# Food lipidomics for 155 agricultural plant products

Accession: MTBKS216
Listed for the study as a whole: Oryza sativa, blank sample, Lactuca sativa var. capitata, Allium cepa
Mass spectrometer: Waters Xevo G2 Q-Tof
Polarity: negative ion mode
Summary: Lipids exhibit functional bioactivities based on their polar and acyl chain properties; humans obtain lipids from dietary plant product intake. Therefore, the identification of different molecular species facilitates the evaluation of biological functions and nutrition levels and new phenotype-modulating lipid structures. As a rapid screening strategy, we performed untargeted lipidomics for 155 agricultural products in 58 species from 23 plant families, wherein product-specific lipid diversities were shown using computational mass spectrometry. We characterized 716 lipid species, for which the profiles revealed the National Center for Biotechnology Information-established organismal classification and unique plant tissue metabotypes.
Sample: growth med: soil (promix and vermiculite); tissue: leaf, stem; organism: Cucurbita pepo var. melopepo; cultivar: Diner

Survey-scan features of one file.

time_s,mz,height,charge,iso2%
387,937.5390,6.2e2,-,-
387,124.0511,2.8e2,-,-
387,693.4444,6.1e2,-,-
387,144.8797,5.2e2,-,-
387,897.6562,3.7e2,-,-
387,898.6647,4.7e2,-,-
387,697.4751,4.3e2,1,-
387,882.6244,4.3e2,1,-
387,692.4361,3.9e2,-,-
387,142.8819,3.9e2,-,-
387,136.0526,3.0e2,-,-
387,902.6743,2.8e2,1,-
388,867.6710,6.0e2,-,-
388,730.6379,6.7e2,-,-
388,875.6621,4.0e2,-,-
388,1440.9207,3.9e2,-,-
388,1007.7640,2.4e2,-,-
388,789.4121,2.8e2,-,-
388,937.7105,2.1e2,-,-
389,868.6149,8.5e2,-,-
389,1439.8951,5.9e2,-,-
389,195.8094,4.4e2,-,-
389,199.8034,2.9e2,-,-
389,938.5323,4.4e2,-,-
389,840.5754,2.3e2,-,-
389,549.5220,5.3e2,-,-
389,873.6783,4.3e2,1,-
389,219.8449,4.2e2,-,-
389,221.8461,3.1e2,-,-
389,765.6120,2.8e2,-,-
389,870.6136,2.1e2,-,-
389,138.0180,2.0e2,-,-
390,952.6292,4.2e2,-,-
390,985.7404,3.3e2,-,-
390,876.6548,2.8e2,-,-
390,883.6601,3.2e2,-,-
390,954.5925,2.7e2,-,-
390,320.7191,2.5e2,-,-
390,615.5442,2.2e2,-,-
391,199.8068,4.3e2,-,-
391,1444.9428,3.7e2,-,-
391,867.6802,7.1e2,-,-
391,764.6115,6.0e2,-,-
391,134.0367,5.2e2,-,-
391,869.6004,4.0e2,-,-
391,738.6829,3.2e2,-,-
391,877.6727,2.5e2,-,-
391,696.6559,3.5e2,-,-
391,847.7158,3.4e2,-,-
391,903.6832,2.3e2,-,-
391,324.7175,2.3e2,-,-
391,106.0393,3.0e2,-,-
391,110.0422,2.7e2,-,-
391,951.5032,2.7e2,-,-
392,693.4559,7.7e2,1,-
392,1440.8950,4.6e2,-,-
392,875.6513,4.5e2,-,-
392,144.8837,3.9e2,-,-
392,613.5257,3.2e2,-,-
392,870.6183,3.8e2,-,-
392,765.6426,2.6e2,-,-
392,124.0515,2.0e2,-,-
392,908.6958,2.6e2,-,-
392,1417.9075,2.0e2,1,-
392,1443.9384,7.2e2,-,-
392,952.6431,3.2e2,-,-
392,699.4995,2.0e2,-,-
393,1440.9250,5.2e2,-,-
393,672.4766,2.5e2,-,-
393,101.9329,2.5e2,-,-
393,732.6482,2.7e2,-,-
393,1034.7904,2.4e2,-,-
393,696.4659,3.3e2,-,-
393,897.6440,3.3e2,-,-
393,221.8431,3.1e2,-,-
393,868.5998,5.7e2,-,-
393,953.6327,3.2e2,-,-
394,938.5269,4.7e2,-,-
394,1417.9282,7.5e2,-,-
394,695.4659,5.7e2,-,-
394,1033.7703,5.4e2,-,-
394,588.5093,4.4e2,-,-
394,187.9430,3.7e2,-,-
394,767.4255,3.6e2,-,-
394,219.8468,3.5e2,-,-
394,182.8387,2.8e2,-,-
394,197.8090,8.0e2,-,-
394,1060.7685,5.2e2,-,-
394,731.6586,5.1e2,-,-
394,546.4908,3.5e2,-,-
395,757.6671,7.4e2,-,-
395,320.7204,4.9e2,-,-
395,852.6598,3.4e2,1,-
395,134.0358,2.5e2,-,-
395,216.9065,2.3e2,-,-
395,144.8877,2.2e2,-,-
395,1033.8030,5.1e2,-,-
395,106.0379,4.1e2,-,-
395,842.6596,4.0e2,-,-
395,898.6564,3.4e2,-,-
395,671.4609,8.1e2,-,-
395,466.4736,2.7e2,-,-
395,852.6547,2.5e2,1,-
395,1058.7950,2.5e2,-,-
395,673.4698,2.0e2,-,-
396,792.6417,3.3e2,-,-
396,765.6182,2.2e2,-,-
396,757.6772,8.2e2,1,10
396,694.4420,4.5e2,-,-
396,159.9742,2.7e2,-,-
396,255.8252,2.0e2,-,-
396,1444.9328,8.6e2,-,-
396,951.5065,2.6e2,-,-
396,322.7138,2.0e2,-,-
396,1442.9363,5.4e2,-,-
396,840.5853,4.6e2,-,-
396,139.0069,2.1e2,-,-
397,197.8080,7.8e2,-,-
397,1440.8953,2.2e2,-,-
397,1059.7934,7.5e2,1,-
397,877.6747,6.5e2,1,-
397,881.6776,2.6e2,-,-
397,199.8054,6.4e2,-,-
397,868.6127,5.2e2,-,-
397,856.6524,3.4e2,-,-
397,905.6888,2.1e2,-,-
398,879.6664,7.9e2,-,-
398,1057.7908,2.4e2,-,-
398,1442.9168,6.5e2,-,-
398,320.7215,6.2e2,-,-
398,1439.9107,3.9e2,-,-
398,174.9561,2.1e2,-,-
398,939.5383,4.6e2,-,-
398,897.6545,4.4e2,1,-
398,754.4378,2.2e2,-,-
399,904.6910,4.0e2,-,-
399,783.6872,3.4e2,-,-
399,772.6793,3.8e2,-,-
399,879.6759,3.4e2,-,-
399,1418.9301,2.6e2,-,-
399,692.4392,3.4e2,-,-
400,782.6988,4.0e2,-,-
400,698.4897,3.8e2,-,-
400,1007.7730,2.6e2,-,-
400,840.5817,2.6e2,-,-
400,774.6573,2.2e2,-,-
400,752.6812,7.1e2,-,-
400,322.7183,4.4e2,-,-
400,615.5400,3.2e2,-,-
400,913.7087,3.0e2,-,-
400,802.5678,2.3e2,-,-
400,101.9308,2.1e2,-,-
401,144.8836,6.8e2,-,-
401,951.5280,3.2e2,-,-
401,1444.9394,8.3e2,-,-
401,542.5270,7.0e2,-,-
401,1008.7843,2.2e2,-,-
401,938.5440,7.6e2,1,-
402,939.7230,6.1e2,1,-
402,695.4637,5.9e2,-,-
402,923.7007,2.5e2,-,-
402,940.5640,2.5e2,-,-
402,953.5057,2.2e2,-,-
402,1445.9329,5.6e2,-,-
402,615.5465,2.3e2,-,-
402,1441.9209,7.0e2,-,-
402,868.6131,6.8e2,1,-
402,101.9347,3.3e2,-,-
403,930.6791,3.6e2,-,-
403,800.5526,3.3e2,-,-
403,1418.9264,2.0e2,-,-
403,1075.7517,3.2e2,-,-
403,137.0103,2.8e2,-,-
403,201.8066,2.6e2,-,-
403,696.4789,2.5e2,-,-
403,939.5344,4.1e2,-,-
403,124.0503,2.9e2,-,-
403,791.4213,2.1e2,-,-
403,134.0361,4.7e2,-,-
403,672.4672,4.1e2,-,-
403,1439.9048,2.6e2,1,-
404,1442.9258,7.5e2,-,-
404,767.4251,3.7e2,-,-
404,322.7108,3.3e2,-,-
404,848.6071,6.4e2,-,-
404,754.4190,3.0e2,-,-
404,763.6041,2.3e2,-,-
404,937.5365,5.8e2,-,-
404,951.5125,4.2e2,1,-
404,694.4611,4.0e2,-,-
404,1417.9241,2.8e2,-,-
405,195.8103,5.8e2,-,-
405,187.9386,2.9e2,-,-
405,700.4945,2.5e2,-,-
405,868.6843,5.4e2,1,-
405,896.6354,6.0e2,-,-
405,697.4799,4.6e2,-,-
405,754.4301,2.5e2,-,-
406,882.6914,3.7e2,-,-
406,123.0554,2.8e2,-,-
